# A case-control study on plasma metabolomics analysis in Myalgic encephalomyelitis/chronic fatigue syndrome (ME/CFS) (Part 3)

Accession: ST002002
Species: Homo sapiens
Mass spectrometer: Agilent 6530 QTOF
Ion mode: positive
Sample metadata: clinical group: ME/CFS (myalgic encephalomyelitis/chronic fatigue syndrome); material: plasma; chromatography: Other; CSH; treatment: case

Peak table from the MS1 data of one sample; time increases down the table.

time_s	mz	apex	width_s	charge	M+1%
94	241.221	5.1e3	12	-	-
94	380.277	3.1e3	23	-	-
94	246.243	2.9e3	28	-	-
94	231.136	2.4e3	5	-	-
94	152.052	4.8e3	13	-	-
94	135.081	4.7e3	7	-	-
94	151.095	4.2e3	25	-	-
94	270.021	2.7e3	4	-	-
95	504.344	3.2e3	4	1	45
95	453.228	2.8e3	30	-	-
95	308.205	2.7e3	7	-	-
95	392.347	2.6e3	7	-	-
95	403.232	7.7e3	3	1	36
95	854.582	3.5e3	4	-	-
95	133.142	3.0e3	22	-	-
95	329.162	2.7e3	4	-	-
96	810.556	6.0e3	3	1	45
96	125.986	3.5e3	30	-	-
96	214.094	2.7e3	12	-	-
96	766.531	6.7e3	4	1	60
96	212.192	6.0e3	6	-	-
96	331.282	4.2e3	4	-	-
97	138.127	4.5e3	2	-	-
97	255.229	3.1e3	4	-	-
97	140.078	2.7e3	5	-	-
98	360.253	5.3e3	3	-	-
98	367.270	3.2e3	6	-	-
98	348.307	2.4e3	3	-	-
98	332.330	6.6e3	2	-	-
98	242.121	5.1e3	24	-	-
98	136.069	3.6e3	2	-	-
98	562.953	3.5e3	6	-	-
98	146.982	2.6e3	7	-	-
98	628.312	2.6e3	4	-	-
99	253.234	3.9e3	4	-	-
99	502.371	8.8e3	4	1	33
99	301.143	7.4e3	57	-	-
99	200.075	7.4e3	62	-	-
99	613.240	4.5e3	3	-	-
99	523.880	4.2e3	23	-	-
99	135.082	4.1e3	5	-	-
99	544.337	3.8e3	4	-	-
99	228.109	3.2e3	3	-	-
99	414.318	3.0e3	4	-	-
100	458.346	6.4e3	3	1	26
100	611.242	6.4e3	4	-	-
100	330.244	6.1e3	3	-	-
100	151.094	3.4e3	2	-	-
100	299.261	2.7e3	5	-	-
101	511.357	7.7e3	4	1	23
102	167.013	3.1e3	9	-	-
102	240.228	2.8e3	12	-	-
102	276.199	2.2e3	5	-	-
102	481.344	3.0e3	3	-	-
102	341.351	2.6e3	3	-	-
103	228.106	2.9e3	3	-	-
103	748.039	2.9e3	5	-	-
103	138.905	2.4e3	6	-	-
103	145.088	2.4e3	4	-	-
103	303.307	6.8e3	20	-	-
103	594.375	3.0e3	5	-	-
103	270.021	3.0e3	10	-	-
103	367.264	2.4e3	4	-	-
104	383.328	2.6e3	11	-	-
104	138.125	4.6e3	10	-	-
104	228.108	3.3e3	10	-	-
104	391.282	2.6e3	7	-	-
105	214.089	3.7e3	10	-	-
105	348.306	2.9e3	10	-	-
105	125.094	9.0e3	17	-	-
106	350.300	8.5e3	7	-	-
106	151.096	4.2e3	11	-	-
106	255.231	3.5e3	4	-	-
106	482.359	8.3e3	4	1	41
107	222.115	3.8e3	8	-	-
107	551.932	3.2e3	7	-	-
107	231.140	2.2e3	4	-	-
107	346.239	6.3e3	2	-	-
107	258.101	4.7e3	2	-	-
107	217.108	2.2e3	3	-	-
108	130.100	3.2e3	4	-	-
108	284.329	8.8e3	4	1	33
108	380.280	3.0e3	4	-	-
108	330.334	2.5e3	14	-	-
109	255.230	4.1e3	9	-	-
109	352.250	2.8e3	5	-	-
109	391.285	2.8e3	7	-	-
110	548.370	4.0e3	3	-	-
110	255.235	3.2e3	10	-	-
110	224.130	2.7e3	16	-	-
110	200.077	4.0e3	5	-	-
110	162.118	3.4e3	4	-	-
111	695.162	6.2e3	3	-	-
111	162.113	3.5e3	11	-	-
111	635.220	2.7e3	3	-	-
111	554.322	2.6e3	2	-	-
111	532.339	7.2e3	4	1	29
111	125.097	7.2e3	11	-	-
111	616.314	3.8e3	5	-	-
111	228.105	3.5e3	5	-	-
